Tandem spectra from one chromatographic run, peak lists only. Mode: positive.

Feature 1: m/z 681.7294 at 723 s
- 226.953 39
- 431.270 22
- 446.285 26
- 482.305 26
- 496.343 23
- 533.356 35
- 548.858 23
- 665.955 25
- 666.207 23
- 677.952 30
- 678.206 41
- 678.461 68
- 678.711 28
- 678.809 27
- 678.963 25
- 679.358 22
- 679.463 100
- 679.951 26

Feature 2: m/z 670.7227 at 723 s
- 107.972 13
- 186.129 14
- 226.958 19
- 243.943 12
- 475.300 16
- 483.323 12
- 511.333 12
- 656.443 17
- 665.457 14
- 666.960 22
- 667.199 100
- 667.452 66
- 667.697 43
- 667.789 25
- 667.938 31
- 668.186 13
- 668.446 16

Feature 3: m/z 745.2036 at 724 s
- 117.096 20
- 380.250 24
- 389.253 23
- 409.272 26
- 409.773 17
- 438.290 29
- 467.311 24
- 496.332 29
- 525.344 17
- 554.372 17
- 621.418 19
- 679.460 22
- 725.499 93
- 725.835 100
- 726.171 55
- 726.503 35
- 737.498 22
- 743.009 17

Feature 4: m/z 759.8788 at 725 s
- 389.255 67
- 402.263 56
- 431.283 55
- 438.292 56
- 460.304 69
- 460.802 62
- 467.315 51
- 489.316 63
- 518.344 90
- 525.346 61
- 679.465 57
- 737.510 48
- 739.982 64
- 740.240 50
- 745.184 100

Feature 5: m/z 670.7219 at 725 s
- 226.956 31
- 388.251 23
- 461.308 21
- 475.313 21
- 569.367 21
- 613.410 21
- 649.439 22
- 655.942 23
- 656.446 43
- 656.693 30
- 666.962 30
- 667.201 100
- 667.447 87
- 667.705 53
- 667.794 34
- 667.954 34
- 668.199 24
- 668.455 38

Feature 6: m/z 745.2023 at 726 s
- 380.251 27
- 389.253 24
- 409.269 42
- 438.289 55
- 467.312 51
- 467.815 24
- 496.331 38
- 505.336 25
- 525.351 31
- 554.379 23
- 563.380 33
- 679.458 36
- 725.498 74
- 725.835 100
- 726.170 60
- 737.507 29
- 743.250 25
- 743.512 24

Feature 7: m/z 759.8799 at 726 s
- 409.269 70
- 431.279 64
- 433.277 50
- 438.290 76
- 438.789 54
- 447.297 61
- 460.305 76
- 467.314 80
- 489.326 51
- 496.333 58
- 525.362 63
- 547.364 74
- 739.999 59
- 740.240 100
- 740.510 58
- 744.850 83
- 745.190 64
- 745.513 57

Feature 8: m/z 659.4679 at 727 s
- 186.125 12
- 216.928 19
- 226.958 40
- 424.269 12
- 496.330 24
- 644.932 32
- 645.188 32
- 645.431 25
- 645.696 11
- 655.944 83
- 656.195 100
- 656.311 11
- 656.444 72
- 656.696 49
- 656.941 36
- 657.195 11
- 657.444 14
- 657.942 13

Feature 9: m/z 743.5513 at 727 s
- 117.097 16
- 186.128 15
- 380.252 15
- 409.273 17
- 438.293 21
- 496.330 27
- 525.356 18
- 554.376 18
- 679.463 16
- 725.499 31
- 725.834 35
- 739.996 51
- 740.175 23
- 740.247 81
- 740.502 100
- 740.748 48
- 740.845 21
- 741.005 15

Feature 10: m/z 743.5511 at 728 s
- 175.138 17
- 409.272 19
- 438.293 33
- 447.295 21
- 467.310 33
- 496.334 19
- 525.352 19
- 554.375 22
- 679.462 25
- 725.503 17
- 729.491 16
- 737.506 17
- 739.997 55
- 740.247 79
- 740.501 100
- 740.751 54
- 740.844 18
- 741.000 29

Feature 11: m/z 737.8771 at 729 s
- 175.136 27
- 351.228 26
- 380.250 53
- 380.752 25
- 389.256 34
- 409.270 74
- 409.776 25
- 438.292 100
- 438.796 29
- 447.294 40
- 467.312 71
- 467.817 30
- 496.336 57
- 496.838 44
- 525.354 43
- 525.857 32
- 554.375 30
- 554.876 30

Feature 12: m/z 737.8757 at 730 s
- 117.096 35
- 226.954 39
- 351.231 34
- 380.250 61
- 389.255 46
- 409.270 84
- 438.292 100
- 438.792 45
- 447.295 45
- 467.312 95
- 467.813 37
- 496.330 66
- 496.830 39
- 525.356 59
- 525.855 39
- 554.378 48
- 583.398 32
- 718.234 31

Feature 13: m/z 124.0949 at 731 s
- 62.936 6
- 77.046 3
- 79.060 9
- 83.066 33
- 84.068 6
- 105.049 5
- 106.070 12
- 107.067 9
- 109.078 2
- 110.087 3
- 120.086 5
- 121.092 18
- 122.100 60
- 124.091 100

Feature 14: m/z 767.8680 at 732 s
- 158.969 3
- 226.955 11
- 362.928 4
- 430.918 2
- 744.847 90
- 745.183 100
- 745.516 72
- 745.851 37
- 746.184 15
- 746.521 5
- 765.522 2

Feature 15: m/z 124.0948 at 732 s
- 62.935 4
- 64.933 3
- 77.044 3
- 79.062 3
- 80.057 4
- 83.065 32
- 84.050 4
- 95.059 4
- 105.047 7
- 106.069 10
- 107.066 11
- 108.082 4
- 109.080 4
- 120.084 6
- 121.094 12
- 122.101 35
- 124.091 100

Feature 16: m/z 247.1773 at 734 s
- 83.068 5
- 107.065 7
- 124.090 100
- 125.095 5
- 148.091 27
- 165.117 10

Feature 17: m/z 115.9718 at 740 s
- 57.942 16
- 59.938 7
- 72.942 100
- 73.944 10
- 74.943 19
- 90.952 86
- 92.952 16
- 94.949 8
- 100.948 35
- 102.947 10
- 108.961 18
- 110.962 8

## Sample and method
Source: Mus musculus
Acquired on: impact
Preparation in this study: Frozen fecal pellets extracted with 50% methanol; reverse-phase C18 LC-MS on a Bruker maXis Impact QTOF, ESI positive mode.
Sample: latitude and longitude as deposited: 32.84 N, 117.26 W; time: day 90 post-infection; treatment: uninfected control; infection phase: post; health: healthy; extract: 50% methanol; material: feces; method: LC-MS C18 positive ESI, maXis Impact
